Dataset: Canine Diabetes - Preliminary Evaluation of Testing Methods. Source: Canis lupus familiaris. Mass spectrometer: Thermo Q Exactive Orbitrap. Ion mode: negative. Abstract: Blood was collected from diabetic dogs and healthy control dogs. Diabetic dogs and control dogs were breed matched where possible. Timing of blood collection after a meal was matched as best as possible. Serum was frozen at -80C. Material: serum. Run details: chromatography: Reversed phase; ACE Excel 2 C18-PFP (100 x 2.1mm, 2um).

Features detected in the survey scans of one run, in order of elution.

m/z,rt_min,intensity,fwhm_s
136.932,6.61,4.0e4,207
188.093,6.62,7.3e4,4
237.086,6.62,4.8e4,4
99.009,6.62,4.1e4,19
165.023,6.62,4.0e4,8
129.020,6.62,3.9e4,14
169.098,6.63,3.2e5,4
142.087,6.63,2.6e5,4
346.060,6.65,1.2e5,3
89.075,6.65,4.7e4,8
188.057,6.65,4.1e4,7
219.078,6.66,5.4e4,3
88.899,6.66,4.5e4,7
100.040,6.66,3.9e4,60
149.028,6.67,1.6e5,3
289.086,6.67,8.0e4,8
146.961,6.69,2.5e5,318
127.015,6.69,1.2e5,340
250.969,6.69,1.1e5,4
281.089,6.69,1.0e5,3
92.025,6.70,2.1e5,82
111.020,6.70,1.7e5,98
99.020,6.70,1.4e5,79
129.031,6.70,1.0e5,99
96.009,6.70,9.3e4,82
158.082,6.70,4.9e4,3
159.041,6.70,3.8e4,70
265.058,6.70,3.7e4,5
296.100,6.72,7.7e4,3
105.019,6.72,3.4e4,57
225.088,6.73,2.4e5,3
327.095,6.73,2.4e5,4
98.024,6.73,2.1e5,88
130.087,6.73,7.5e4,3
97.040,6.73,7.1e4,107
248.989,6.73,6.7e4,3
149.047,6.73,4.7e4,3
112.040,6.73,3.2e4,62
212.054,6.75,4.9e4,3
186.041,6.75,4.3e4,4
187.061,6.75,4.1e4,8
156.042,6.75,4.0e4,71
143.071,6.76,1.7e5,3
216.088,6.76,6.0e4,3
246.992,6.77,4.7e4,6
261.985,6.79,2.7e5,4
286.984,6.80,2.7e5,4
217.989,6.80,1.4e5,5
330.974,6.80,1.3e5,4
123.020,6.80,1.2e5,97
110.036,6.80,7.1e4,116
348.955,6.80,6.7e4,4
276.955,6.80,6.2e4,4
354.972,6.80,5.0e4,3
124.015,6.80,4.7e4,7
210.052,6.80,3.5e4,66
170.057,6.80,3.3e4,58
303.974,6.80,3.2e4,4
284.089,6.81,3.0e5,3
92.007,6.81,1.5e5,5
167.035,6.81,3.4e4,6
250.969,6.83,1.2e5,3
199.007,6.83,8.5e4,4
245.114,6.83,8.4e4,5
112.015,6.83,3.5e4,91
84.028,6.83,3.4e4,75
157.051,6.84,2.2e5,3
113.036,6.84,2.2e5,94
290.034,6.84,2.1e5,6
180.042,6.84,6.9e4,88
135.020,6.84,3.8e4,99
131.071,6.86,2.8e5,6
141.031,6.86,2.5e5,92
152.047,6.86,1.7e5,88
288.018,6.86,1.7e5,5
107.025,6.86,1.4e5,101
230.997,6.86,7.7e4,4
178.977,6.86,7.5e4,83
159.066,6.86,7.3e4,8
186.077,6.86,7.1e4,5
187.014,6.86,6.6e4,6
219.088,6.86,5.9e4,8
227.997,6.86,5.8e4,4
115.076,6.86,5.3e4,5
194.057,6.86,4.1e4,81
243.048,6.86,4.1e4,5
170.833,6.86,4.0e4,82
200.093,6.86,3.6e4,6
197.043,6.87,3.0e5,6
259.014,6.87,1.0e5,6
182.046,6.87,6.3e4,4
143.046,6.87,6.2e4,91
265.031,6.87,4.8e4,6
176.986,6.87,3.7e4,6
287.038,6.87,3.6e4,7
241.033,6.87,3.4e4,6
233.012,6.88,2.3e5,3
291.018,6.88,1.2e5,3
135.031,6.88,3.9e4,7
206.046,6.90,1.8e5,3
